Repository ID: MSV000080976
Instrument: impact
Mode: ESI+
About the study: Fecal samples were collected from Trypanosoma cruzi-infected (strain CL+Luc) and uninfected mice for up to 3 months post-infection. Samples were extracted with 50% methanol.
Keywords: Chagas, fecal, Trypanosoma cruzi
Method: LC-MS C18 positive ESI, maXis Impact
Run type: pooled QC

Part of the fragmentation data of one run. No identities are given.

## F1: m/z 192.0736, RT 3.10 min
146.0644 100; 128.0539 53; 147.0676 11; 132.0487 10; 118.0697 6; 129.0552 6

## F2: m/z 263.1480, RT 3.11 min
120.0852 100; 116.0754 22; 103.0591 14; 121.0884 11; 234.1272 9; 70.0714 6

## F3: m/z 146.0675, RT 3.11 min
128.0536 100; 146.0644 31; 129.0513 22; 91.0591 13; 123.9681 10; 121.9701 10; 62.9355 7; 101.0430 7; 117.0623 7; 130.0458 6;
118.0675 4; 105.0495 3

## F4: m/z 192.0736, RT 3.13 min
146.0643 100; 128.0540 48; 132.0488 14; 147.0676 10; 118.0698 6; 129.0545 5

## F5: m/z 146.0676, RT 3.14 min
128.0538 100; 146.0644 41; 129.0508 35; 91.0595 16; 117.0614 10; 105.0490 9; 118.0687 7; 130.0495 5; 101.0427 5; 103.0581 4;
95.0557 3; 119.0534 3

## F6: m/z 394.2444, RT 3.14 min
279.1378 100; 86.1019 68; 185.1686 62; 136.0802 57; 70.0719 42; 280.1392 34; 120.0870 33; 110.0770 21; 182.0855 19; 147.1147 18;
181.1025 18; 146.0658 17; 72.0864 17; 165.0580 17; 266.0369 17; 248.0278 16; 263.1436 15; 102.0603 14; 150.0640 13; 159.0955 13;
241.1456 13; 215.1440 13; 166.0908 12; 213.1615 11; 157.1386 11; 87.1052 10; 129.1065 10; 84.0856 10; 183.1505 9; 215.0883 9;
199.1106 9; 119.0535 8; 141.1069 8; 186.1700 8; 162.0573 8; 249.1348 8

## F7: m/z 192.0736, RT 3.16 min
146.0643 100; 128.0539 49; 132.0487 19; 147.0675 10; 118.0697 6; 129.0551 6

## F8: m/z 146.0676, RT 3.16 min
128.0537 100; 146.0646 38; 129.0506 33; 91.0591 17; 117.0619 11; 105.0495 7; 118.0688 6; 130.0471 6; 77.0442 4; 101.0434 4;
95.0541 3; 119.0537 3

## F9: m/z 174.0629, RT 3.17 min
128.0540 100; 146.0642 83; 132.0486 40; 129.0546 19; 118.0700 12; 91.0594 11; 104.0532 10; 147.0668 7; 130.0691 5; 117.0625 5;
133.0532 4; 105.0505 3

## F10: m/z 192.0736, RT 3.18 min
146.0643 100; 128.0539 51; 132.0489 20; 147.0677 10; 129.0547 6; 118.0697 6

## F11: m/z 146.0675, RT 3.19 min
128.0539 100; 146.0647 37; 129.0511 29; 91.0592 18; 117.0611 10; 105.0501 8; 121.9699 7; 130.0486 6; 123.9681 6; 118.0687 5;
62.9352 4; 95.0519 3

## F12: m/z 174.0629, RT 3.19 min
128.0544 100; 146.0645 65; 132.0493 46; 129.0532 18; 130.0691 10; 147.0671 10; 118.0688 9; 104.0540 8; 91.0577 6; 160.0538 5;
147.0486 5; 145.0819 5

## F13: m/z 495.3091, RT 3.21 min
466.2724 100; 478.2720 42; 155.1224 37; 421.2143 36; 467.2762 34; 452.2570 31; 225.0949 27; 112.1167 25; 129.1430 18; 350.1760 17;
100.0804 15; 479.2752 15; 422.2181 12; 253.0896 12; 271.0995 10; 229.2058 10; 453.2604 10; 213.0953 8; 324.1614 7; 171.1533 7;
169.1374 6; 368.1896 6; 438.2413 6; 84.0862 6; 98.1010 5; 468.2788 5; 212.1795 4; 369.1866 4; 351.1808 4; 367.2031 4;
226.0980 4; 423.2272 4; 156.1255 4; 113.0754 3

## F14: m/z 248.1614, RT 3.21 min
225.0951 100; 155.1224 59; 112.1168 25; 226.0972 17; 107.0536 16; 84.0865 14; 210.0712 14; 91.0590 12; 131.0541 11; 120.0610 10;
113.0755 10; 182.0775 9; 179.0888 7; 103.0591 6; 119.0540 6; 211.0777 6; 104.0663 6; 156.1254 5; 207.0834 5; 197.1013 5;
197.1326 4; 229.2055 4; 181.0693 4; 129.1422 4; 178.0837 4; 135.0492 4; 105.0493 3; 110.1009 3

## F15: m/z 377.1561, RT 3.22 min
243.0912 100; 172.0909 15; 244.0945 11; 120.0852 11; 216.0806 10; 200.0854 6; 129.1063 4; 166.0916 4; 86.1025 4; 359.1403 4;
110.0742 3

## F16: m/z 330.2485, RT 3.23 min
86.1016 100; 185.1686 60; 268.1309 34; 231.1722 29; 120.0847 27; 110.0756 26; 72.0859 22; 151.0549 18; 170.0632 16; 136.0818 15;
70.0698 12; 130.0899 11; 225.0953 11; 87.1037 10; 155.1224 10; 146.0640 9; 175.1225 9; 129.1064 9; 159.0983 8; 213.1632 8;
173.1351 8; 144.0848 8; 123.0519 7; 84.0861 7; 84.0485 7; 149.0621 7; 197.1349 7; 107.0541 7; 186.1743 7; 229.2064 7;
171.1208 7; 162.0579 6; 201.1259 6; 121.0893 6; 141.1048 6; 143.1225 6

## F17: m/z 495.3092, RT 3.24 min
466.2721 100; 478.2719 42; 421.2144 38; 155.1221 36; 467.2758 34; 452.2560 33; 225.0948 28; 112.1166 25; 350.1775 20; 129.1434 17;
479.2758 15; 100.0803 13; 253.0900 13; 422.2183 12; 229.2056 10; 453.2603 10; 271.1003 10; 213.0950 9; 324.1630 8; 84.0863 7;
368.1895 7; 98.1016 6; 171.1530 6; 438.2424 6; 169.1371 6; 468.2786 6; 369.1875 5; 351.1804 5; 212.1807 4; 367.2043 4;
423.2262 4; 226.0975 4; 407.2352 4; 113.0754 4; 156.1256 4; 110.1009 3

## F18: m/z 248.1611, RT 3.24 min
225.0951 100; 155.1223 61; 112.1168 24; 210.0713 18; 226.0979 16; 113.0759 16; 107.0544 14; 84.0863 14; 131.0530 11; 91.0593 11;
120.0618 10; 119.0533 9; 182.0760 8; 179.0897 8; 103.0587 8; 207.0847 7; 211.0786 6; 104.0664 6; 229.2073 6; 129.1429 5;
197.1004 5; 178.0820 5; 156.1253 5; 163.0429 4; 154.0824 4; 181.0695 3; 197.1334 3; 212.1807 3; 123.0483 3

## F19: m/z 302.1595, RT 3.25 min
159.0961 100; 132.0856 32; 170.0638 14; 130.0702 13; 144.0850 9; 160.1009 9; 142.0705 8; 231.1247 8; 114.0597 7; 285.1270 5;
116.0759 5; 84.0857 5; 110.0762 5; 133.0878 4; 120.0854 4; 125.0760 3; 86.1018 3; 129.1071 3

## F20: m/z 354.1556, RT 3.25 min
152.0745 100; 150.0591 96; 130.0690 87; 225.0901 52; 163.0909 52; 281.1305 47; 249.1067 34; 120.0848 32; 136.0803 28; 134.0639 26;
275.1197 25; 293.1307 24; 267.1162 20; 279.1173 18; 207.0787 17; 122.0657 17; 181.1021 16; 86.1006 16; 84.0854 15; 159.0944 14;
279.0898 14; 292.1471 13; 151.0614 13; 263.1174 11; 129.1080 11; 154.0913 11; 280.1238 10; 70.0710 9; 131.0731 9; 213.0744 9;
130.0928 9; 143.1220 9; 132.0863 8; 310.1619 8; 147.1168 8; 177.0590 8

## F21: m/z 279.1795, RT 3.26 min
86.1018 100; 120.0855 89; 167.1117 16; 166.0905 13; 131.0530 9; 107.0528 6; 69.0758 6; 225.0929 5; 84.0868 5; 191.0741 5;
167.0891 5; 110.0748 5; 162.0600 5; 103.0581 5; 161.0661 5; 253.0883 4; 114.1066 4; 170.0627 4; 87.1052 4; 149.0654 4;
121.0876 4; 105.0769 4; 147.0499 4; 130.0917 3; 220.1367 3; 226.0957 3; 199.1194 3

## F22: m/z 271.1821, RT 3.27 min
107.0541 100; 150.0722 58; 155.1223 58; 191.0741 43; 112.1172 40; 163.0796 21; 165.0961 20; 84.0864 16; 135.0488 15; 206.1209 14;
151.0767 11; 113.0757 10; 108.0580 9; 148.0559 8; 197.1323 7; 129.1429 7; 121.0698 6; 156.1248 6; 133.0691 5; 212.1789 4;
132.0597 4; 134.0777 4; 105.0760 4; 229.2052 4; 135.0843 4; 113.1200 4; 192.0786 4; 164.0860 3; 166.0954 3; 110.0749 3;
119.0537 3

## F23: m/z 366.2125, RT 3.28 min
128.1117 100; 120.0855 59; 166.0903 47; 173.1330 37; 136.0805 33; 267.1378 31; 110.0753 25; 159.0967 21; 72.0864 20; 129.1073 17;
86.1011 16; 249.1292 15; 364.2603 12; 206.1226 12; 146.0656 11; 170.0659 10; 107.0539 10; 127.1283 9; 130.0680 9; 160.0834 9;
221.1371 9; 199.1866 9; 74.0661 8; 207.1191 8; 147.1171 8; 144.0851 8; 223.1576 8; 156.0842 7; 364.2142 7; 204.1390 7;
157.1361 7; 130.0888 7; 84.0847 7; 167.0965 7; 213.1255 7; 119.0521 7

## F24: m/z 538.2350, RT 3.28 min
191.0744 100; 458.2671 57; 377.2580 48; 206.1213 31; 277.1953 21; 129.1429 18; 248.1317 17; 294.2224 17; 222.1157 16; 459.2716 15;
112.1164 14; 319.2028 12; 136.0798 11; 362.2459 11; 310.2131 10; 378.2616 10; 393.2891 9; 360.2301 9; 524.3143 8; 151.0796 8;
303.1721 8; 302.0731 7; 247.1475 7; 155.1236 7; 293.1883 6; 120.0846 6; 292.2074 6; 72.0863 6; 207.1234 5; 278.1964 5;
159.1169 5; 351.2814 4; 441.2377 4; 110.0765 4; 192.0779 4; 147.1173 4

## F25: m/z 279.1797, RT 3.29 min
86.1020 100; 120.0853 58; 191.0746 14; 166.0897 9; 87.1058 8; 69.0752 5; 103.0587 4; 130.0693 4; 110.0759 4; 121.0898 4;
131.0522 4; 107.0539 4; 163.0766 3

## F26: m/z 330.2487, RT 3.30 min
171.1529 100; 72.0868 83; 231.1743 28; 86.1010 25; 199.1477 13; 268.1012 12; 110.0757 11; 132.1068 10; 172.1570 10; 185.1724 9;
173.1321 9; 136.0789 8; 84.0858 8; 120.0842 8; 164.0767 7; 240.1046 6; 130.0902 6; 107.0546 6; 232.1804 5; 129.1074 5;
84.0492 5; 70.0707 5; 147.1190 4; 159.1200 4; 73.0904 4; 159.0923 3; 105.0755 3; 202.0584 3; 225.0956 3; 269.1006 3

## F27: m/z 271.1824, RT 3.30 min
107.0537 100; 150.0715 57; 155.1235 54; 191.0742 42; 112.1163 36; 165.0954 25; 163.0799 24; 135.0477 19; 148.0561 13; 84.0854 12;
113.0757 9; 129.1420 9; 108.0560 8; 105.0735 8; 121.0698 8; 206.1219 7; 120.0849 7; 156.1274 7; 134.0777 7; 113.1204 6;
149.0651 6; 103.0572 6; 151.0785 6; 133.0705 6; 229.2024 5; 212.1797 5; 192.0776 5; 220.1357 4; 91.0586 3; 119.0531 3;
159.0953 3; 164.0816 3; 197.1346 3

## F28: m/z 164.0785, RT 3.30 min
164.0748 100; 122.0644 63; 118.0704 35; 146.0648 34; 94.0703 27; 91.0593 25; 104.0546 24; 162.0611 16; 136.0799 12; 116.0536 11;
119.0535 10; 105.0491 9; 117.0608 9; 123.0669 6; 120.0859 6; 103.0597 5; 77.0448 5; 128.0525 5; 110.0646 5; 95.0563 3;
95.0714 3; 147.0674 3; 135.0711 3; 134.0674 2; 119.0739 2; 93.0646 2; 92.0595 2; 145.0535 2; 90.0481 2; 129.0616 2;
120.0488 2

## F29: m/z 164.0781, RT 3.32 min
164.0750 100; 122.0644 79; 118.0703 45; 146.0632 45; 91.0596 41; 162.0580 41; 104.0546 39; 94.0701 28; 116.0536 23; 119.0545 23;
144.0504 19; 89.0429 17; 120.0853 14; 95.0554 14; 103.0577 12; 123.0694 12; 105.0506 11; 117.0609 11; 124.0920 8; 128.0540 8;
136.0802 7; 133.0579 7; 145.0505 7; 103.0295 6; 84.9652 6; 107.0515 5

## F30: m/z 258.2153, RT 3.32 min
240.1992 100; 222.1891 42; 241.2027 14; 95.0911 5; 223.1930 5; 81.0746 4

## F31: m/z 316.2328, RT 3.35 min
86.1016 100; 157.1380 87; 109.1069 12; 158.1420 5; 185.1323 5; 110.0753 4; 121.0680 4; 84.0865 4; 156.0841 4; 132.1082 3;
159.0957 3; 130.0891 3

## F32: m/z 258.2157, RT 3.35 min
240.1998 100; 222.1880 29; 241.2010 13; 95.0915 10; 120.0864 7; 223.1944 6; 70.0719 5; 103.0590 4; 91.0601 4; 109.1051 3;
110.0757 3; 256.1934 3; 121.0673 3

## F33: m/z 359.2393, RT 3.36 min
86.1015 100; 70.0713 39; 166.0904 38; 141.1065 37; 200.1412 33; 120.0852 33; 201.1276 32; 212.0954 31; 169.1384 31; 136.0785 26;
155.1223 23; 110.0747 21; 187.1086 21; 229.1583 21; 188.0746 21; 183.1137 20; 130.0922 20; 213.1264 17; 132.1069 16; 229.1204 15;
72.0856 15; 132.0848 15; 147.1163 14; 116.0760 14; 263.1379 14; 173.1303 13; 156.0806 13; 182.0845 13; 105.0725 12; 146.0642 11;
170.0648 11; 223.1569 11; 175.1234 11; 129.1067 10; 96.0858 10; 255.1143 9

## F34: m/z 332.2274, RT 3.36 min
173.1329 100; 86.1016 81; 120.0858 28; 149.0648 17; 110.0763 16; 121.0701 16; 123.0481 14; 84.0849 13; 132.1069 10; 72.0867 10;
243.0686 8; 128.1119 8; 171.1531 8; 173.0995 8; 242.0644 8; 137.0632 7; 147.1176 7; 275.1000 7; 130.0703 7; 107.0555 7;
119.0911 7; 219.1348 7; 105.0714 6; 201.1301 6; 136.0804 6; 132.0871 6; 157.0793 6; 174.1361 6; 185.1671 6; 159.0946 5;
245.1074 5; 187.0918 5; 174.0969 5; 129.1046 5; 241.0407 5; 93.0737 5

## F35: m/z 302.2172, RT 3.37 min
86.1014 100; 143.1221 78; 132.1059 22; 107.0539 10; 120.0851 9; 218.1570 9; 144.1260 6; 189.1272 6; 195.0144 5; 171.1180 5;
166.9832 5; 87.1044 4; 70.0703 4; 184.9952 4; 208.9939 3; 129.1070 3; 159.0962 3

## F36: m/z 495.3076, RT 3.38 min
493.2830 100; 265.0889 82; 466.2727 56; 155.1223 42; 229.1585 26; 229.2070 24; 478.2712 23; 129.1434 21; 251.0732 20; 112.1170 19;
467.2742 18; 421.2152 17; 266.0928 16; 86.1014 16; 237.1286 16; 452.2561 14; 120.0839 13; 225.0962 12; 136.0801 12; 464.2556 12;
253.0896 9; 350.1794 9; 100.0810 9; 213.0949 9; 70.0706 8; 187.1503 8; 215.1424 8; 197.1317 8; 479.2775 8; 214.1956 8;
110.0759 8; 169.1395 8; 171.1531 7; 156.0834 7; 267.1244 7; 98.0988 7

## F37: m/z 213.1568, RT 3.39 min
135.1214 100; 93.0750 31; 79.0596 16; 107.0902 13; 133.1064 13; 136.1241 10; 91.0583 9; 97.0702 5; 149.1380 5; 95.0536 5;
83.0538 4; 94.0780 4; 81.0750 4; 125.0649 3; 177.1329 3

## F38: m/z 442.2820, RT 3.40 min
206.1215 100; 205.1375 17; 277.1952 17; 276.2107 15; 207.1247 13; 294.2212 13; 425.2458 10; 107.0537 9; 220.1372 7; 223.1482 5;
72.0866 5; 149.0640 4; 278.1982 4; 426.2497 3

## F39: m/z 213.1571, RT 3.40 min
135.1210 100; 93.0749 29; 107.0899 27; 79.0593 17; 133.1059 14; 136.1241 12; 91.0601 9; 105.0743 9; 83.0545 7; 97.0709 6;
105.0502 5; 81.0755 5; 95.0558 5; 109.0684 5; 135.0885 4; 149.1352 4; 151.1120 4; 108.0917 4; 159.1198 3

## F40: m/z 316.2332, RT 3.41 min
86.1019 100; 157.1384 33; 132.1064 32; 185.1308 11; 120.0851 9; 287.1176 9; 69.0762 8; 87.1061 7; 203.1417 7; 188.0743 6;
144.0840 6; 130.0680 5; 149.0649 5; 110.0732 5; 305.1308 5; 146.0683 4; 158.1420 4; 132.0858 4; 255.1557 4; 140.0758 4;
112.1177 4; 269.1133 4; 107.0895 3; 251.0972 3; 156.0795 3; 255.1117 3
